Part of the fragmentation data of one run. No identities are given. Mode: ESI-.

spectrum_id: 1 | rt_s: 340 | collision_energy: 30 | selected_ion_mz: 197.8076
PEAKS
160.8418:22%
162.8388:62%
197.8075:100%

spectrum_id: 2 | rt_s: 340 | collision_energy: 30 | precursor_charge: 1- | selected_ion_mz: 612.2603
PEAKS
113.0242:1%
116.9282:100%
117.9284:2%

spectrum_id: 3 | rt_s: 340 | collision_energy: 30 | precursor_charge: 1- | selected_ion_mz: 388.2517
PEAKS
124.0069:1%
388.2509:100%

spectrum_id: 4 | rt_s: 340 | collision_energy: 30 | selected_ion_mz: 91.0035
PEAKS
44.9981:100%

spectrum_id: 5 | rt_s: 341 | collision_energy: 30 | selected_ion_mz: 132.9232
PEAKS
100.9334:22%
115.9204:100%
116.9202:4%
132.9230:41%

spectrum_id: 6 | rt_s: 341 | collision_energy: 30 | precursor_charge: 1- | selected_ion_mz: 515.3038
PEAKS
100.9335:2%
116.9284:3%
144.9380:1%
174.8644:1%
469.2947:4%
515.3022:100%

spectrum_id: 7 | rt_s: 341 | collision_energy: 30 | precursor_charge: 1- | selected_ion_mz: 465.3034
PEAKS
96.9599:8%
465.3026:100%

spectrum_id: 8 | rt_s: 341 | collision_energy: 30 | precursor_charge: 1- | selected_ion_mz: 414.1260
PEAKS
99.9256:21%
100.9336:2%
103.9125:11%
116.9285:2%
118.8995:23%
119.9073:39%
134.8944:42%
135.9022:12%
148.0435:10%
278.0595:3%
332.1443:2%
339.0457:4%
342.1282:33%
358.1234:5%
360.1386:100%
361.1405:2%
366.3004:6%
376.1396:2%
378.1031:6%
378.1512:54%
396.1154:3%
414.1264:13%

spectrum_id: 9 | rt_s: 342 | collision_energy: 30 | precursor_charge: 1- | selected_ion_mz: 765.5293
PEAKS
116.9283:8%
295.2275:2%
407.2939:3%
425.3044:3%
469.2945:100%
470.2984:6%

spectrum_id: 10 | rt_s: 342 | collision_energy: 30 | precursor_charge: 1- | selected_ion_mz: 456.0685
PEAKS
125.8730:49%
160.8418:65%
183.8779:6%
196.8855:3%
227.2016:3%
239.9402:2%
256.0309:2%
296.9744:7%
313.0308:4%
320.0034:18%
321.0108:6%
327.0449:3%
349.0056:45%
349.0616:2%
384.1150:21%
385.1203:2%
388.2470:2%
409.2845:2%
411.3244:2%
418.0950:2%
420.0915:100%
421.0961:3%

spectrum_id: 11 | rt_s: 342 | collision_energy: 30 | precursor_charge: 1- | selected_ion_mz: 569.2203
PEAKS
78.9587:1%
100.9334:54%
101.9335:2%
116.9284:2%
127.8699:2%
152.9961:1%
171.0063:5%
216.8534:1%
224.0686:1%
283.2632:5%
284.2662:1%
423.2870:1%
479.2220:1%
507.2198:68%
508.2229:5%
508.3410:1%
509.3463:1%
525.2303:1%
536.1860:8%
551.2090:6%
569.2202:100%

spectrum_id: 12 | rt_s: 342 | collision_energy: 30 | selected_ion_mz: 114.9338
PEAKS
41.9984:1%
97.9311:1%
99.9257:6%
114.9338:100%

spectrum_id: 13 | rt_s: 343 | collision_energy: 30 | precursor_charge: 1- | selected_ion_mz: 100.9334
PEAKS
99.9258:1%
100.9333:100%

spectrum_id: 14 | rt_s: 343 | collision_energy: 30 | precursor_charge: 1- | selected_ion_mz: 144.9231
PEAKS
100.9333:100%
101.9336:2%
116.9284:1%
144.9231:2%

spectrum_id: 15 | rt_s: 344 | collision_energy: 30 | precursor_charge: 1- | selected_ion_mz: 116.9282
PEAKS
99.9255:2%
116.9283:100%

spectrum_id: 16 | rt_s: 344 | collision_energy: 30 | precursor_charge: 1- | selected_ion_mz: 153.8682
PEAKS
153.8682:100%
153.9008:1%

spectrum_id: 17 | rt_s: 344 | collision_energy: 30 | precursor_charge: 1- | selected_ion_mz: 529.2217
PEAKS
100.9334:19%
113.0242:3%
116.9282:100%
142.9437:4%
157.0614:3%
180.9708:5%
197.9494:4%
222.9802:5%
224.9600:4%
225.9446:4%
226.9754:3%
277.1208:4%
279.2325:12%
389.1888:7%
407.1992:22%
421.2159:3%
431.1990:11%
437.2078:3%
445.1792:10%
449.2099:23%
491.2297:3%
529.2192:12%

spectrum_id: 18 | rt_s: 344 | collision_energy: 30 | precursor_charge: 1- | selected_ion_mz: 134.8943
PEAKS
117.9178:1%
134.8943:100%

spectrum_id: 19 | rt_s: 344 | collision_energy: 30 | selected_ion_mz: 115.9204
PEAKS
99.9256:4%
115.9204:100%

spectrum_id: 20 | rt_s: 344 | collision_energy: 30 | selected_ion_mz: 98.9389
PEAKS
55.0189:1%
98.9389:100%

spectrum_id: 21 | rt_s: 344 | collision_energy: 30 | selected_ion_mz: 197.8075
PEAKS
160.8419:23%
162.8387:62%
197.8075:100%

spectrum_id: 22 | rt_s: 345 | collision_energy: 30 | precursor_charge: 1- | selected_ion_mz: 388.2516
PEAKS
388.1205:1%
388.1459:1%
388.2509:100%
388.3565:1%
388.3827:1%

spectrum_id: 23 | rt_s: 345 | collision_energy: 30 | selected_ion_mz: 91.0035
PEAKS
44.9981:100%

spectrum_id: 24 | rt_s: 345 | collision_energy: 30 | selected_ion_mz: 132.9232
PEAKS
100.9334:21%
115.9204:100%
116.9203:3%
132.9230:44%

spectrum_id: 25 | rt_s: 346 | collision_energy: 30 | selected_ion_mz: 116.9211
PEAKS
99.9256:100%

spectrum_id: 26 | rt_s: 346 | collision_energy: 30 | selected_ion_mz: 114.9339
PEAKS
41.9985:1%
97.9314:1%
99.9256:5%
114.9338:100%

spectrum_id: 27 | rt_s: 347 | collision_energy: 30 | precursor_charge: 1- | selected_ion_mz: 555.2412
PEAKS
100.9334:17%
116.9280:1%
134.8939:1%
269.2472:1%
285.2043:2%
327.2278:1%
358.1537:1%
410.6852:1%
493.2333:2%
511.2442:1%
516.6168:1%
537.2238:2%
540.2068:2%
555.2338:100%

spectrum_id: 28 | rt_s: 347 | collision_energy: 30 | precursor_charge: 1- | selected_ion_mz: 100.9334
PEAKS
99.9256:1%
100.9333:100%

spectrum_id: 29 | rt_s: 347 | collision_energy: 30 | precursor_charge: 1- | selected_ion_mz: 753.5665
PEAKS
116.9280:1%
297.2427:18%
455.3151:100%
456.3188:6%

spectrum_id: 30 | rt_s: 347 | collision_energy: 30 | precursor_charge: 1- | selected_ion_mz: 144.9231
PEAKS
100.9333:100%
101.9334:2%
144.9234:2%

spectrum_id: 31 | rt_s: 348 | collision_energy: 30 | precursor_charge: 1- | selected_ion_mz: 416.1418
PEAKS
99.9259:5%
103.9126:4%
118.8996:10%
119.9073:14%
122.0243:2%
135.9024:6%
324.1323:2%
334.1606:4%
336.1748:3%
344.1442:2%
350.1544:6%
352.1717:2%
354.1417:3%
360.1378:8%
362.1541:27%
378.1483:11%
379.1573:2%
380.1649:100%
381.1659:3%
396.1599:34%
398.2010:2%
416.1411:8%

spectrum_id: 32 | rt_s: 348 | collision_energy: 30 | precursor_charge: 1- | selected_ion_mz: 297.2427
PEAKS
134.8946:81%
135.8947:43%
136.8916:87%
199.8513:100%
201.0169:36%
252.2419:39%
253.2457:55%
263.1303:56%
281.2379:90%

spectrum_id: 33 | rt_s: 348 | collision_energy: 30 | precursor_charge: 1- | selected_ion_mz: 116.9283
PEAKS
99.9256:2%
116.9283:100%

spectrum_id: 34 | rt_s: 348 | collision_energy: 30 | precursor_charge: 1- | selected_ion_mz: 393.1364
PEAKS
78.9592:4%
97.9314:8%
98.9390:81%
99.9257:7%
100.9257:5%
100.9336:16%
101.9240:4%
101.9336:4%
102.9319:4%
114.9338:79%
116.9282:24%
117.9284:13%
118.9257:14%
315.1211:7%
315.1631:6%
331.1621:8%
333.1775:30%
341.1467:11%
351.1862:10%
359.1555:100%
376.2664:4%
377.1692:78%

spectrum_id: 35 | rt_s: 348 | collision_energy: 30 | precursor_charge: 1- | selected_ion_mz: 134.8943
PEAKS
134.8665:1%
134.8943:100%
134.9218:1%

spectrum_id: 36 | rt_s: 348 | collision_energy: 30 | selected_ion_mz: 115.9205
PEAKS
99.9256:4%
115.9204:100%

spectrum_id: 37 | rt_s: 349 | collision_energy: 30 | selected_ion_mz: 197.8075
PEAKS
160.8417:24%
162.8387:63%
197.8074:100%

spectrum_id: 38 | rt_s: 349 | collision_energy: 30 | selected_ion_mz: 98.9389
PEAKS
97.9312:1%
98.9068:1%
98.9389:100%
99.0084:1%

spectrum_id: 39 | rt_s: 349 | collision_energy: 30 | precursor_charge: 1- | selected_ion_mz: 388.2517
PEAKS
388.1466:1%
388.2510:100%
388.3564:1%
388.3827:1%

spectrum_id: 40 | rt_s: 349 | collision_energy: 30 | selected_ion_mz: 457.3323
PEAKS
125.8730:5%
160.8418:5%
162.8388:4%
164.8358:4%
308.0037:3%
321.0097:1%
386.1314:1%
422.1072:22%
457.3298:100%

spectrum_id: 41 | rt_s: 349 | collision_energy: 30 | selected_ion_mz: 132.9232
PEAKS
100.9334:22%
115.9204:100%
116.9202:3%
132.9230:45%

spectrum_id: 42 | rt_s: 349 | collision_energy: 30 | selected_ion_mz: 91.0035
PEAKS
44.9981:100%

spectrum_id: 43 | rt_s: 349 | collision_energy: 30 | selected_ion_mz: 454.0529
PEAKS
74.0247:4%
116.9289:1%
120.9596:6%
125.8738:1%
160.8418:96%
200.1401:2%
226.2176:5%
256.2364:2%
318.9967:1%
383.1071:1%
407.2791:100%
408.2829:31%
410.3407:1%
418.0785:1%
419.0866:3%
425.2931:1%
454.0530:79%

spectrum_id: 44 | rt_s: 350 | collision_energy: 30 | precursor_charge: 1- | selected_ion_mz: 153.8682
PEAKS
153.8682:100%

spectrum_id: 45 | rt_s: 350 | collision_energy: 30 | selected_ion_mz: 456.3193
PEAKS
160.8414:1%
162.8387:14%
388.2514:1%
412.3382:1%
420.1081:1%
456.3185:100%

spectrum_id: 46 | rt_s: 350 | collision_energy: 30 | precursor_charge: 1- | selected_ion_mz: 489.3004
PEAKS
74.0246:17%
99.0561:2%
107.0166:4%
116.9284:2%
125.0360:1%
126.0433:3%
143.0456:3%
175.0397:2%
255.2327:1%
268.2636:2%
283.1108:4%
319.2754:1%
337.2852:100%
338.2919:3%
363.2640:1%
381.2745:61%
382.2792:2%
443.3171:3%
453.3008:2%

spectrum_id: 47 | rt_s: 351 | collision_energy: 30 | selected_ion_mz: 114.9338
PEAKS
41.9984:1%
97.9310:2%
99.9255:6%
114.9338:100%

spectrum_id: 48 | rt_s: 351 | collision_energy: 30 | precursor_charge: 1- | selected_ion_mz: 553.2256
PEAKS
99.9257:1%
100.9334:18%
152.9960:1%
214.0480:1%
476.2023:2%
494.2113:2%
520.1906:1%
535.2134:4%
538.2014:7%
553.2243:100%

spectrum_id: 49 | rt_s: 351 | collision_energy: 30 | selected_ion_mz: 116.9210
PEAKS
99.9256:100%

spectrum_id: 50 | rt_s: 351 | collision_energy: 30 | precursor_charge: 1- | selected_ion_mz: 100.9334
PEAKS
99.9255:1%
100.9333:100%

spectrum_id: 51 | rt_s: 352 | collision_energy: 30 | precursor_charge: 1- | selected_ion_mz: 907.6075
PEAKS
453.2995:100%
454.3031:7%

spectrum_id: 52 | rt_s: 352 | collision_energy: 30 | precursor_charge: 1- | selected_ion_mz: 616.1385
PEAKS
113.0239:2%
160.8419:13%
162.8388:100%
175.0237:1%
350.2359:18%
364.2530:4%
439.3221:3%
440.3232:2%
453.2998:8%
454.3050:3%
616.1387:97%

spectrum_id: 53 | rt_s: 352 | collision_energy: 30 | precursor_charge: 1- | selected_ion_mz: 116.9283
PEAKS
99.9255:2%
116.9283:100%

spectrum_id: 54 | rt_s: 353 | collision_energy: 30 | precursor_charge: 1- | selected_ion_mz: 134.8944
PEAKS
117.9177:1%
134.8943:100%

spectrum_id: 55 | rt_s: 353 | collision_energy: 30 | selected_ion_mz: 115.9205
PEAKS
99.9257:4%
115.9204:100%

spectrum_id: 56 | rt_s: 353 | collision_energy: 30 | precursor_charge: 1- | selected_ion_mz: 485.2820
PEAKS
53.9209:5%
53.9256:1%
100.9331:1%
164.0693:1%
423.3059:1%
485.2757:100%

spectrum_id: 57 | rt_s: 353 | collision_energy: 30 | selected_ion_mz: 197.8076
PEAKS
160.8418:25%
162.8387:62%
197.8075:100%

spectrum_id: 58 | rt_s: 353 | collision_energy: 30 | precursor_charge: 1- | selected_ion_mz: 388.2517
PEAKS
352.1721:1%
388.2510:100%

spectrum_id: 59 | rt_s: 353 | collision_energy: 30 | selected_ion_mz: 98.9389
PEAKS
97.9311:1%
98.9069:1%
98.9389:100%
99.0085:1%

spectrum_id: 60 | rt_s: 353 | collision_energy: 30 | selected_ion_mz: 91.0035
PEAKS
44.9981:100%

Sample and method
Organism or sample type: Mus musculus
Mass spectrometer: Thermo Orbitrap Exploris 120
Study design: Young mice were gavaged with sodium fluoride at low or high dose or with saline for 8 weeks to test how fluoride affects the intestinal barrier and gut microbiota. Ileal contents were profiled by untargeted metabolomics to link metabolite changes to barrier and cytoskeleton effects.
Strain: C57BL/6J
Material: ileal contents
Treatment: sodium fluoride (gavage)
Dose: 24 mg/kg
Time: 8 weeks
Extract: 80% methanol-water
Study: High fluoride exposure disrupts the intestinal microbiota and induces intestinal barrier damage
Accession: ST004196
